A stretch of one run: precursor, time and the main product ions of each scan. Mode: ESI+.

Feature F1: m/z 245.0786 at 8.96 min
85.0652: 15, 85.1016: 29, 103.9225: 14, 133.0652: 14, 143.0858: 19,
162.9744: 17, 171.1169: 18, 185.0966: 24, 185.1320: 18, 193.8917: 15,
209.1330: 15, 210.1582: 15, 227.1060: 27, 245.0781: 100

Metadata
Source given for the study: environmental samples
MS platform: Q Exactive
Study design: An inter-laboratory comparison of LC-MS/MS analysis of a surface dissolved organic matter (DOM) sample from a pier seawater collection, extracted by solid phase extraction. The runs compare different sample amounts or elution preparations of the same DOM extract.
Material: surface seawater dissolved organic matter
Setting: pier surface seawater
Extract: solid phase extraction (PPL)
Data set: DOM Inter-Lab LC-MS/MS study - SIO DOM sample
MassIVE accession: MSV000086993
